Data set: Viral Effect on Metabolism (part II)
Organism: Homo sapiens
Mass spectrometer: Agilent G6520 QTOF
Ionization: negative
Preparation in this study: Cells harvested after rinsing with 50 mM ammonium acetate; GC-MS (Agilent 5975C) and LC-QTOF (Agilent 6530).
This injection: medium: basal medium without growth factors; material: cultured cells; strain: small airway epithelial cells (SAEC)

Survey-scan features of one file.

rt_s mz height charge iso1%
929 161.045 1.4e4 1 8
930 353.049 5.0e3 1 27
931 147.029 1.8e4 1 8
931 129.019 5.3e3 - -
934 613.139 9.3e3 1 27
936 117.018 5.4e3 - -
937 71.014 7.6e3 1 5
938 133.014 1.6e5 1 5
938 115.004 3.8e4 1 5
938 154.993 3.7e3 - -
940 112.040 6.9e3 - -
940 188.980 4.3e3 - -
946 229.012 6.7e3 1 10
947 606.073 5.6e4 1 22
947 628.055 8.6e3 1 23
947 644.028 7.9e3 1 24
948 171.007 6.0e3 - -
951 96.970 6.3e3 - -
953 265.042 5.8e4 - -
953 289.033 6.8e3 - -
953 264.039 4.3e3 - -
954 565.046 1.2e5 1 18
954 587.028 1.6e4 1 20
954 603.002 1.5e4 1 20
955 259.022 3.4e4 1 7
955 145.014 7.4e3 - -
961 664.116 5.8e3 1 29
962 425.079 8.0e3 1 28
971 323.028 6.3e3 - -
974 346.055 7.5e4 1 13
974 368.036 7.4e3 - -
974 384.010 6.9e3 1 14
979 77.040 4.8e4 1 7
980 165.019 7.6e5 1 8
980 121.029 7.0e5 1 7
980 353.027 1.6e4 - -
980 202.975 1.2e4 - -
981 187.001 1.5e4 1 10
990 588.074 6.7e3 1 21
992 604.068 5.0e3 1 23
1003 78.960 3.9e3 - -
1005 174.948 6.1e3 - -
1007 633.125 8.3e3 1 31
1007 305.067 6.6e3 - -
1009 611.143 5.0e4 1 24
1009 649.099 7.4e3 1 28
1009 317.056 3.9e3 1 12
1019 581.368 5.3e3 - -
1026 362.050 9.5e3 - -
1035 247.056 5.7e3 1 15
1048 304.078 6.1e3 - -
1063 275.017 1.1e4 1 8
1066 197.040 8.2e4 1 1
1066 191.020 3.8e4 1 7
1066 116.025 1.0e4 - -
1067 422.086 5.0e3 1 25
1075 742.068 4.8e3 1 35
1077 579.026 5.1e4 1 18
1077 601.007 7.9e3 1 20
1077 616.981 5.8e3 1 21
1077 402.994 4.5e3 1 14
1089 184.986 4.1e3 - -
1089 129.019 3.8e3 - -
1096 955.974 3.9e3 1 17
1100 402.009 6.6e3 1 18
1117 402.994 1.6e4 - -
1122 448.002 2.5e4 1 15
1123 426.021 2.1e5 1 12
1123 463.976 1.6e4 1 15
1123 441.039 1.3e4 - -
1123 346.056 5.0e3 - -
1123 503.997 4.1e3 1 20
1123 485.961 3.8e3 - -
1124 485.959 3.8e3 - -
1125 346.054 4.7e3 1 19
1154 342.043 1.5e4 1 14
1154 380.001 3.9e3 - -
1155 320.062 7.8e4 1 13
1155 358.017 1.1e4 1 13
1155 240.051 9.6e3 - -
1156 302.051 4.2e4 1 14
1156 216.051 3.9e3 - -
1156 368.998 3.8e3 - -
1161 338.988 3.1e4 1 9
1162 360.970 6.0e3 1 10
1162 376.943 4.8e3 - -
1171 442.015 2.2e4 1 14
1172 463.996 3.7e3 1 19
1184 481.976 1.2e4 - -
1189 482.960 2.1e4 - -
1190 504.937 7.7e3 - -
1197 565.924 6.5e3 1 26
1198 549.944 7.2e3 - -
1199 263.475 4.7e3 2 38
1200 527.962 4.9e4 1 23
1201 516.973 5.0e3 2 49
1202 587.973 6.6e3 1 30
1203 505.987 1.4e5 1 14
1203 134.047 5.0e3 - -
1204 543.942 1.4e4 - -
1205 426.021 1.4e4 1 15
1209 338.988 5.6e3 1 10
1262 543.956 9.9e3 1 24
1263 521.982 3.0e4 1 13
1263 442.015 3.7e3 1 16
1335 264.952 5.4e3 - -
1401 210.919 3.8e3 - -
1437 258.921 9.1e3 - -
1441 233.046 4.7e3 - -
1464 335.901 4.1e3 - -
1465 337.898 4.1e3 - -
1470 210.919 4.2e3 - -
1472 336.898 1.5e4 - -
1479 116.962 4.3e3 - -
1509 396.864 7.5e3 - -
1514 474.841 4.5e3 - -
1544 292.891 9.5e3 - -
1553 194.939 5.7e3 - -
1582 208.934 3.9e3 - -
1583 310.901 5.0e3 - -
1585 286.912 4.7e3 - -
1588 232.924 2.1e4 - -
1589 233.924 3.8e3 - -
1590 247.055 3.7e3 - -
1593 174.956 7.6e3 - -
1596 136.937 1.5e4 - -
1597 155.947 6.3e3 - -
1597 156.947 5.1e3 - -
1598 172.958 8.3e4 - -
1598 154.947 5.6e4 - -
1599 173.957 9.3e3 - -
1600 247.049 3.9e3 - -
1602 174.059 3.8e3 - -
1606 416.269 4.9e3 1 37
1606 447.274 4.8e3 - -
1606 315.253 4.1e3 - -
1606 459.310 4.0e3 - -
1607 275.220 1.8e4 1 18
1607 285.047 8.0e3 - -
1607 390.253 7.6e3 - -
1607 607.384 4.3e3 1 55
1607 609.351 4.3e3 1 47
1608 581.368 9.9e3 1 39
1609 280.983 6.7e3 - -
1609 476.335 4.7e3 - -
1610 407.280 2.0e4 1 29
1610 449.290 5.2e3 - -
1611 433.295 3.2e4 1 29
1611 247.053 3.8e3 - -
1612 330.985 6.9e3 - -
1612 235.181 6.3e3 - -
1612 394.975 4.8e3 - -
1612 461.299 4.5e3 - -
1613 380.975 4.3e3 - -
1614 435.285 5.1e3 - -
1618 255.233 2.4e4 1 19
1619 281.249 7.6e3 1 17
1619 227.202 5.4e3 - -
1620 265.148 1.8e4 1 15
1623 248.973 5.4e4 1 3
1626 207.070 5.4e4 1 14
1626 253.021 8.2e3 - -
1631 177.042 6.6e3 - -
1632 176.045 1.7e4 - -
1633 325.019 3.9e3 - -
1634 247.048 5.9e3 - -
1634 193.054 4.2e3 - -
1639 275.237 8.3e3 - -
1639 253.036 7.9e3 - -
1639 416.293 4.1e3 1 33
1640 193.067 4.7e3 - -
1641 207.083 6.0e4 1 14
1641 165.030 2.0e4 1 11
1641 232.939 1.1e4 - -
1641 285.064 6.9e3 - -
1642 173.969 5.2e3 - -
1642 155.958 3.8e3 - -
1643 176.057 1.6e4 - -
1646 155.947 3.7e3 - -
1647 434.296 4.4e3 - -
1648 172.958 4.0e4 - -
1648 581.368 5.5e3 1 35
1649 121.030 1.6e4 - -
1650 174.956 3.9e3 - -
1650 416.268 3.8e3 1 33
1677 249.027 5.2e3 - -
1726 249.026 5.8e3 1 11
1778 249.026 6.4e3 - -
1803 265.148 4.6e3 - -
1823 249.029 6.3e3 - -
1838 249.025 6.3e3 - -
1882 249.025 6.7e3 - -
1884 249.028 6.9e3 - -
1919 249.028 6.4e3 - -
1964 983.995 9.8e3 1 17
1964 955.972 8.8e3 1 22
1970 249.025 6.7e3 - -
2051 249.025 6.6e3 - -
2068 249.025 6.7e3 - -
